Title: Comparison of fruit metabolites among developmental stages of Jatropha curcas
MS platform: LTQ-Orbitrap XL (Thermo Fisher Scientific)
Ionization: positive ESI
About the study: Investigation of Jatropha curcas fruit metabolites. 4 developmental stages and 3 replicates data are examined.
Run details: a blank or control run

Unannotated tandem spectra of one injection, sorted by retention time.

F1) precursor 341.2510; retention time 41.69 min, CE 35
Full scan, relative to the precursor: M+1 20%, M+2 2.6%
247.2920:3  307.2526:11  325.2547:100  326.2558:6

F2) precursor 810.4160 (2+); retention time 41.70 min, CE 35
666.0847:13  679.8842:31  680.5163:22  722.4130:8  723.0929:7  736.6635:100  788.1434:16  793.2112:5  801.4337:5  802.0725:31  1065.4397:8  1164.4436:19  1165.4634:10  1221.5247:8

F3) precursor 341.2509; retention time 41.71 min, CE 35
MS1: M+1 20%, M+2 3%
121.0648:4  247.2567:6  323.2146:100  324.2522:18

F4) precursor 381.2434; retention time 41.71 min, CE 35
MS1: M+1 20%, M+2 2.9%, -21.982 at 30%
311.9381:100  313.0709:14  313.9926:7  363.2585:49  364.2977:11

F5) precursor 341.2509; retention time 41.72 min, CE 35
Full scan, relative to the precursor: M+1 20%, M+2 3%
247.2758:4  307.2631:12  324.3867:55  325.2803:100  326.3490:8

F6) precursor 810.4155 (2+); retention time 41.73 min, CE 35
666.0533:27  680.0490:100  722.6485:27  736.3204:95  736.9760:95  787.8130:16  788.5301:19  793.4815:15  801.5016:15  802.1714:71  1065.4237:17  1164.3972:37  1165.4775:28  1221.5546:15

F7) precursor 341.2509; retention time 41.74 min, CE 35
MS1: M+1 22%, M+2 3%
121.0635:4  135.1040:5  161.1782:3  247.2392:6  323.2532:100  324.2901:15

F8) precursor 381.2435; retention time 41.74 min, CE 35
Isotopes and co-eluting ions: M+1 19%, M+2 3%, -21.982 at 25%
311.9540:100  312.8995:14  314.0550:10  363.2401:54  364.3242:12

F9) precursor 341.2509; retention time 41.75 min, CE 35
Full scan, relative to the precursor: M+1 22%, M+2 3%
247.2987:3  307.2465:10  325.2216:100  326.3192:13

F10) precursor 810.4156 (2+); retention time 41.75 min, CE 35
665.7801:9  666.4730:7  679.8354:35  680.5262:20  722.3364:8  723.0212:9  736.5714:100  787.8250:10  801.7535:33  802.5569:10  1065.3809:10  1164.5127:22  1165.5221:9  1221.5645:8

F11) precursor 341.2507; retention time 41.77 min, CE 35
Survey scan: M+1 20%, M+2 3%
135.1046:5  147.0980:3  247.2379:6  323.2752:100  324.2966:19

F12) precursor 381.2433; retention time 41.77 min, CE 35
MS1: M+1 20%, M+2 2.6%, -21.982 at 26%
311.9439:100  312.9413:13  314.0502:8  363.2230:56  364.3087:12

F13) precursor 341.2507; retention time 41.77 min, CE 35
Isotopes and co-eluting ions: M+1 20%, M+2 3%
248.2509:4  307.2636:10  325.2294:100  326.2499:7

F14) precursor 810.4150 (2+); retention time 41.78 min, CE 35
665.8880:15  666.5056:10  680.0334:83  722.5933:21  736.3558:100  737.0341:69  787.9013:16  788.5581:14  801.8029:53  802.5340:13  1065.3683:15  1164.4120:36  1165.4994:16  1221.4349:15

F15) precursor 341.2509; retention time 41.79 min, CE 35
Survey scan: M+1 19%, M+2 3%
121.1229:4  135.1555:5  147.0625:3  323.2754:100  324.3101:16

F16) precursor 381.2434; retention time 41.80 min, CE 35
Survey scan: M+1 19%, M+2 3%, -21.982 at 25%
311.9478:100  312.9565:14  313.8994:9  363.2567:62  364.2915:13

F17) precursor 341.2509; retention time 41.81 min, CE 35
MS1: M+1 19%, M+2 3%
247.2721:3  307.2691:9  324.3086:71  325.2261:100  326.2458:10

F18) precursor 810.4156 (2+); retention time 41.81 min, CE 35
666.0734:22  679.8239:45  680.4352:40  722.4500:12  723.0504:12  736.3706:100  737.1091:80  788.0900:27  793.2419:10  801.9334:66  1065.4667:16  1164.4375:33  1165.4525:22  1221.4827:15

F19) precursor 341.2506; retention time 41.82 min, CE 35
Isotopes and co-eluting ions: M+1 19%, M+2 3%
121.0758:3  135.1154:5  147.0536:4  149.1316:3  161.1884:3  247.2611:6  323.2202:100  324.2108:20

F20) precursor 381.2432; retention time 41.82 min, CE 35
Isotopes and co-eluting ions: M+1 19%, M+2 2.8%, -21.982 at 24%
311.9417:100  312.9533:12  313.9488:9  363.2252:60  364.2538:17

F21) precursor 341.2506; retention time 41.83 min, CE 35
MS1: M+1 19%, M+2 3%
248.3108:4  307.2717:10  324.3683:100  325.2673:97  326.3235:10

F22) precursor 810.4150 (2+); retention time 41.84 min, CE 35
666.0959:28  679.8334:58  680.5032:43  722.6850:19  736.3887:100  737.0862:84  788.0767:30  801.7416:59  802.4537:20  1065.4340:16  1164.4808:38  1165.5480:20  1221.4637:18  1222.5459:10

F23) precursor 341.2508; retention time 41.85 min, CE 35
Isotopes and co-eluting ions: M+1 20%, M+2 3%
135.1284:3  147.1156:3  247.2218:5  323.2674:100  324.2769:19

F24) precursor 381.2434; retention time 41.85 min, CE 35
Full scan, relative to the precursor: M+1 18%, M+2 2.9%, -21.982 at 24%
311.9585:100  312.9811:13  313.9406:8  363.2540:56  364.3448:13

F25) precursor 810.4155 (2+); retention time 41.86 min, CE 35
665.8466:7  680.0140:47  681.0471:11  723.1254:7  736.5760:100  737.5369:20  787.7856:8  788.6249:12  793.1328:8  801.8035:17  1065.3695:7  1164.5486:20  1165.4958:10  1221.5374:9

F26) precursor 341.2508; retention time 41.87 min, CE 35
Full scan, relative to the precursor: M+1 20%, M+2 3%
247.2231:3  307.3565:9  324.2537:45  325.2339:100

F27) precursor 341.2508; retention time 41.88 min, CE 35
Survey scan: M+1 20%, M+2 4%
147.1301:4  247.2336:4  323.2487:100  324.2645:18

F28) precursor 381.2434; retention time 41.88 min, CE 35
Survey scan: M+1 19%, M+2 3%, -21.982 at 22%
311.9431:100  312.9102:12  314.0567:9  363.1979:63  364.2679:16

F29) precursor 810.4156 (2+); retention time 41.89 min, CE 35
666.1279:16  679.8022:27  680.5168:32  722.6288:12  736.5818:100  737.5323:23  787.8623:11  788.5852:11  793.2297:9  801.8108:14  1065.4684:7  1164.4509:20  1165.5559:13  1221.4641:9

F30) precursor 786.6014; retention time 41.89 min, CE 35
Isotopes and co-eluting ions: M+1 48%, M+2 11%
495.0832:7  502.3585:100  506.4312:46  520.4040:16  524.1347:81  524.7973:9  603.4889:21  612.3603:6  737.6107:13  740.6815:6  743.6385:9  768.2715:28  769.4984:12  777.9893:21
